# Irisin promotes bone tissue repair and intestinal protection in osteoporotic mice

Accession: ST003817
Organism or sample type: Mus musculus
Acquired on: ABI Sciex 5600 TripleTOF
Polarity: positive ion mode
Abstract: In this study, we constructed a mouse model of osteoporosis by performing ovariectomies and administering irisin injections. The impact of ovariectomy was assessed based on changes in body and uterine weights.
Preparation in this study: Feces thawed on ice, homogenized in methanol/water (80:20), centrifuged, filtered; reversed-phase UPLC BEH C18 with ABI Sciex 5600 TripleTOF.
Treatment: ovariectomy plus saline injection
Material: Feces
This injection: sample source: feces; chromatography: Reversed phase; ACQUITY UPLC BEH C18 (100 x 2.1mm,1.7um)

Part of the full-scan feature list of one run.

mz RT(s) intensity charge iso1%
217.0973 153 1.7e7 1 11
245.1860 153 1.2e7 1 11
172.5199 153 7.2e6 2 14
164.5339 153 7.1e6 2 16
495.2964 154 9.0e7 1 31
248.1520 154 2.0e7 2 31
425.1917 154 7.1e6 1 20
192.1748 157 6.8e6 1 13
231.1129 159 1.0e7 1 14
240.1233 160 7.2e6 1 13
258.2066 162 3.5e7 1 15
269.1749 163 4.9e7 1 15
251.1643 163 7.3e6 1 16
193.1225 165 2.0e7 1 12
253.1799 170 2.9e7 1 16
235.1696 170 1.9e7 1 15
223.1695 170 1.2e7 1 15
227.1278 172 3.1e7 1 12
209.1172 172 1.1e7 1 11
121.1014 172 1.0e7 1 9
191.1068 172 9.8e6 1 11
380.2182 173 1.3e7 1 19
135.1168 173 7.3e6 1 11
192.0655 175 2.1e8 1 11
146.0600 175 8.9e7 1 9
174.0551 175 2.6e7 1 10
156.5364 175 7.5e6 2 18
211.1331 180 1.3e7 1 12
309.2063 183 7.2e6 1 20
235.1080 186 1.0e7 1 12
245.1022 192 7.9e6 1 12
195.0653 194 5.8e7 1 9
177.0547 194 3.1e7 1 10
218.2116 204 5.2e7 1 12
313.1072 206 1.9e7 1 20
229.1435 206 1.4e7 1 13
219.1744 206 1.4e7 1 15
445.2335 206 1.1e7 1 26
365.2802 206 8.5e6 1 21
147.1128 206 6.8e6 1 6
397.1794 207 7.0e6 1 20
262.2379 209 8.2e6 1 14
374.2440 212 1.5e7 1 23
146.0600 213 8.8e6 1 8
593.3335 214 1.4e7 1 39
591.3172 215 1.2e7 1 34
176.0706 219 9.7e6 1 11
350.2536 220 1.3e7 1 16
228.1231 220 1.0e7 1 10
452.3119 220 9.3e6 1 23
162.0914 221 2.3e7 1 10
144.0808 221 8.3e6 1 11
441.2021 223 1.2e7 1 27
183.0782 223 1.7e7 1 6
285.0757 231 3.2e7 1 16
188.2010 238 5.0e7 1 12
154.9902 239 1.2e7 1 4
377.2799 242 8.8e6 1 24
246.2427 244 2.0e8 1 15
345.2424 245 1.0e7 1 24
195.1380 245 1.2e7 1 14
202.2165 245 9.7e6 1 11
182.9852 245 9.5e6 - -
290.2689 247 9.0e6 1 15
541.3479 248 2.7e7 1 29
395.2904 250 2.5e7 1 22
98.5124 253 3.0e7 - -
90.5263 253 1.4e7 - -
154.9901 253 1.4e7 1 4
89.5072 253 8.9e6 - -
379.2954 256 1.1e8 1 22
383.3266 257 1.4e7 1 24
209.0807 257 1.1e7 1 13
243.1017 257 9.5e6 1 15
177.0546 257 9.1e6 1 11
110.0202 258 3.7e7 - -
333.2636 258 1.4e7 1 19
102.0341 259 1.8e7 - -
371.2583 261 8.4e6 1 27
389.2685 263 8.5e6 1 26
295.2267 263 7.8e6 1 20
293.6502 268 1.0e7 2 40
285.6641 268 1.3e7 - -
373.2732 269 6.0e8 1 26
355.2627 269 2.4e8 1 27
337.2522 269 1.4e7 1 23
185.1536 270 2.2e7 1 13
167.1430 270 1.4e7 1 13
381.3108 271 9.5e6 1 24
817.5808 274 1.6e7 1 53
326.2323 274 7.5e6 - -
274.2736 279 6.7e8 1 18
353.2472 279 1.1e7 1 26
183.1015 279 8.8e6 1 13
371.2581 279 7.0e6 - -
318.3000 281 8.0e7 1 18
230.2476 281 7.7e7 1 14
817.5807 281 1.8e7 1 55
391.2841 282 3.0e8 1 27
943.5251 282 1.4e7 1 54
273.1371 282 7.1e6 1 7
362.3260 282 1.6e7 1 21
272.2584 286 3.3e7 1 15
473.3262 291 2.3e7 1 30
455.3153 291 8.7e6 1 34
423.3217 293 3.4e7 1 24
457.3309 296 1.0e7 1 33
389.2684 299 1.7e7 1 26
154.0418 300 1.6e7 - -
407.2790 300 1.4e7 1 23
373.2736 302 1.1e8 1 25
355.2629 302 4.3e7 1 24
426.3209 302 1.6e7 1 29
817.5806 302 1.2e7 1 52
608.3346 303 1.3e7 1 39
200.0473 305 5.6e8 1 10
154.0417 305 9.6e7 1 9
244.0372 305 2.2e7 1 11
198.0316 305 1.9e7 1 9
357.2787 310 1.1e8 1 25
302.3052 312 4.3e7 1 19
482.3301 314 8.5e6 1 31
100.1124 318 4.1e7 - -
421.3061 320 1.7e7 1 23
443.2880 320 9.1e6 1 25
315.2529 322 1.8e7 1 21
297.2424 323 2.3e7 1 19
279.2319 323 1.4e7 1 18
356.2792 323 1.1e7 - -
330.2274 324 8.4e6 1 18
403.2955 325 8.0e6 1 26
455.3155 326 1.3e7 1 32
421.3171 328 1.7e7 1 25
376.2594 329 6.1e7 1 21
393.2859 329 4.5e7 1 21
398.2413 329 1.5e7 1 19
475.3644 329 7.5e6 1 30
357.2788 330 1.1e8 1 25
375.2893 330 3.2e7 1 27
391.2842 335 1.2e8 1 26
373.2737 335 2.8e7 1 25
355.2631 335 1.1e7 1 23
415.2113 337 2.4e7 1 26
432.2379 337 7.5e6 1 28
389.2686 341 7.5e6 1 24
102.0341 347 2.2e7 - -
100.1124 347 5.3e7 - -
330.3365 347 1.1e7 1 23
100.1124 351 5.2e7 - -
142.1590 352 1.4e7 - -
111.0204 352 1.2e7 - -
195.1015 353 7.1e6 1 13
257.1534 363 1.1e7 - -
357.2784 365 8.4e8 1 26
785.5911 365 2.1e8 1 59
375.2889 365 5.0e7 1 27
339.2678 365 4.4e7 1 24
807.5726 365 1.7e7 1 55
87.2876 365 1.3e7 - -
783.5733 366 1.5e7 - -
81.0704 366 7.5e6 - -
373.2732 367 3.6e7 1 25
355.2630 367 1.4e7 1 22
408.3103 367 9.5e6 1 26
457.3308 377 1.2e7 1 31
100.1124 382 6.3e7 - -
110.0202 382 3.0e7 - -
142.1590 382 1.6e7 - -
154.9902 382 6.8e6 1 5
102.0341 388 2.2e7 - -
98.5124 389 1.8e7 - -
142.1591 392 1.8e7 - -
279.2321 397 2.5e7 1 19
142.1590 401 1.9e7 - -
100.1124 403 6.8e7 - -
142.1591 406 1.9e7 - -
277.2163 408 8.4e6 1 18
457.3309 409 1.1e7 1 31
281.2475 409 2.7e7 1 18
299.2580 409 9.5e6 1 20
100.1124 411 6.6e7 - -
752.5149 414 1.0e7 1 43
295.2268 414 9.9e6 1 19
708.4886 415 1.8e7 1 40
664.4620 416 2.6e7 1 37
603.4105 417 8.1e6 1 33
620.4369 418 3.5e7 1 39
576.4102 420 4.4e7 1 32
559.3834 420 1.0e7 1 32
581.3658 420 8.9e6 1 33
532.3841 421 4.9e7 1 31
515.3577 421 1.2e7 1 34
537.3396 421 1.2e7 1 31
488.3583 422 3.6e7 1 28
493.3134 422 1.3e7 1 31
471.3315 422 1.1e7 1 27
444.3318 423 2.2e7 1 29
449.2872 423 9.4e6 1 28
427.3055 423 8.8e6 1 29
400.3059 423 8.4e6 1 23
111.0393 423 7.0e6 - -
100.1124 429 6.8e7 - -
142.1590 430 2.0e7 - -
100.1124 432 7.3e7 - -
142.1590 433 2.2e7 - -
100.1124 442 7.7e7 - -
297.2424 442 1.5e7 1 18
279.2320 442 1.2e7 1 19
153.1386 442 1.1e7 - -
100.1124 447 7.7e7 - -
100.1124 453 8.2e7 - -
142.1591 454 2.3e7 - -
283.2632 456 9.0e6 1 21
153.1387 460 1.1e7 - -
100.1124 465 8.6e7 - -
142.1590 465 2.5e7 - -
142.1590 468 2.5e7 - -
100.1124 475 9.0e7 - -
153.1387 475 1.2e7 - -
142.1590 476 2.7e7 - -
403.2328 481 1.8e7 1 22
100.1124 482 9.1e7 - -
153.1387 483 1.2e7 - -
142.1590 488 2.7e7 - -
153.1387 489 1.3e7 - -
100.1124 491 9.0e7 - -
100.1124 492 9.3e7 - -
153.1387 492 1.3e7 - -
142.1590 494 2.8e7 - -
100.1123 495 9.7e7 - -
100.1123 496 9.2e7 - -
142.1590 501 2.8e7 - -
153.1386 503 1.4e7 - -
100.1124 506 9.5e7 - -
153.1386 508 1.4e7 - -
111.0204 511 2.6e7 - -
100.1123 511 1.0e8 - -
142.1590 511 3.0e7 - -
806.5691 515 2.4e7 1 55
153.1386 515 1.4e7 - -
100.1124 517 1.1e8 - -
142.1590 519 3.1e7 - -
100.1123 523 1.1e8 - -
100.1123 528 1.1e8 - -
142.1590 529 3.2e7 - -
153.1387 529 1.6e7 - -
153.1387 532 1.6e7 - -
100.1124 533 1.1e8 - -
142.1590 533 3.3e7 - -
758.5683 537 6.5e7 1 49
782.5688 537 4.2e7 1 48
760.5831 537 3.0e7 1 43
810.5998 537 2.9e7 1 51
786.5994 537 2.6e7 1 51
784.5827 537 2.2e7 1 44
808.5817 537 9.1e6 - -
142.1590 542 3.3e7 - -
100.1123 543 1.2e8 - -
153.1386 546 1.8e7 - -
142.1590 547 3.5e7 - -
100.1123 549 1.2e8 - -
100.1123 555 1.4e8 - -
84.0813 555 1.7e7 - -
142.1590 556 3.6e7 - -
84.0813 563 1.9e7 - -
100.1124 565 1.4e8 - -
98.0969 566 3.3e7 - -
100.1123 567 1.5e8 - -
84.0814 568 2.0e7 - -
100.1123 572 1.6e8 - -
142.1590 573 4.4e7 - -
84.0813 574 2.6e7 - -
153.1386 576 3.2e7 - -
111.0204 578 3.8e7 - -
100.1123 583 2.2e8 - -
110.0202 584 3.0e7 1 1
153.1387 585 4.0e7 - -
142.1590 586 5.9e7 - -
98.0969 586 5.2e7 - -
84.0813 587 3.0e7 - -
124.0870 587 2.2e7 - -
99.0922 589 3.0e7 1 5
89.5072 589 7.0e6 - -
142.1590 591 6.2e7 - -
84.0813 592 3.5e7 - -
142.1590 593 7.0e7 - -
100.1123 594 2.6e8 - -
98.0968 594 6.0e7 1 0
84.0814 594 3.6e7 - -
142.1590 597 7.5e7 - -
84.0813 599 4.4e7 - -
102.1280 600 7.0e6 - -
124.0870 603 2.7e7 - -
84.0813 604 4.7e7 - -
100.1123 605 3.3e8 - -
142.1590 605 8.9e7 - -
140.1433 607 8.3e6 - -
84.0813 608 4.6e7 - -
126.1278 608 7.4e6 - -
124.0870 613 5.8e7 1 6
112.0181 613 8.4e6 - -
84.0813 614 4.9e7 - -
142.1590 616 9.8e7 - -
100.1123 619 3.9e8 - -
112.0181 619 7.2e6 - -
89.5072 620 6.8e6 - -
98.0969 620 9.6e7 1 0
84.0813 622 5.6e7 - -
140.1434 622 1.1e7 - -
84.0450 622 2.0e7 - -
126.1278 622 1.1e7 - -
142.1590 623 1.2e8 - -
153.1387 623 7.5e7 - -
102.1280 623 9.0e6 - -
124.0870 625 6.3e7 1 7
139.1230 627 1.0e7 - -
100.1124 628 4.2e8 - -
98.0969 628 1.0e8 - -
84.0813 628 5.9e7 - -
86.0970 628 8.5e6 - -
128.1434 630 1.6e8 - -
140.1434 630 1.2e7 - -
124.0871 632 9.5e7 1 6
83.0610 632 7.4e6 - -
99.0810 632 6.8e6 1 7
153.1387 635 7.7e7 - -
142.1591 636 1.3e8 - -
98.0969 636 1.1e8 - -
84.0813 636 6.4e7 - -
102.1280 636 1.1e7 - -
86.0970 636 9.1e6 - -
140.1435 636 1.4e7 - -
124.0871 638 4.6e7 1 7
84.0813 642 6.6e7 - -
100.1124 643 4.6e8 - -
98.0969 643 1.2e8 - -
86.0970 643 9.1e6 - -
124.0871 645 6.5e7 1 6
100.1124 647 4.9e8 - -
153.1387 647 7.9e7 1 10
84.0813 647 7.0e7 - -
99.0922 647 5.3e7 - -
140.1434 647 1.6e7 - -
126.1279 647 1.6e7 - -
100.1124 649 4.8e8 - -
111.0919 650 9.9e6 - -
102.1280 652 1.2e7 - -
124.0871 654 1.2e8 1 6
99.0811 654 7.5e6 1 3
83.0610 654 7.2e6 - -
98.0969 656 1.3e8 - -
101.1157 656 3.2e7 - -
142.1591 657 1.5e8 - -
100.1124 658 5.0e8 - -
98.0969 658 1.3e8 1 0
86.0970 658 1.1e7 - -
126.1279 659 1.8e7 - -
102.1280 659 1.4e7 - -
124.0871 661 9.8e7 1 6
142.1591 662 1.6e8 - -
98.0969 662 1.4e8 - -
84.0814 662 7.3e7 - -
84.0813 664 7.6e7 - -
140.1435 664 1.7e7 - -
84.0450 664 1.6e7 - -
98.0969 666 1.4e8 - -
86.0970 666 1.1e7 - -
124.0871 673 8.5e7 - -
99.0922 675 5.3e7 - -
84.0813 675 8.1e7 - -
86.0970 675 1.1e7 - -
124.0871 677 4.9e7 1 6
98.0969 678 1.4e8 - -
100.1124 678 5.5e8 - -
86.0970 678 1.1e7 - -
102.1280 679 1.5e7 - -
84.0814 680 7.7e7 - -
124.0871 680 5.3e7 1 6
142.1591 681 1.7e8 - -
84.0813 682 8.3e7 - -
99.0923 682 5.1e7 - -
126.1279 682 1.8e7 - -
124.0871 685 9.1e7 1 6
83.0610 689 7.7e6 - -
100.1124 690 5.8e8 - -
98.0969 690 1.5e8 1 0
124.0872 691 6.0e7 1 6
84.0814 692 8.4e7 - -
86.0970 692 1.2e7 - -
142.1592 693 1.8e8 - -
102.1280 693 1.5e7 - -
141.1387 693 9.2e6 - -
100.1124 694 5.7e8 1 7
126.1279 695 1.9e7 - -
124.0871 697 8.6e7 1 6
100.1124 702 5.5e8 - -
124.0872 703 4.7e7 1 7
98.0969 705 1.4e8 - -
102.1280 707 1.5e7 - -
86.0970 708 1.2e7 - -
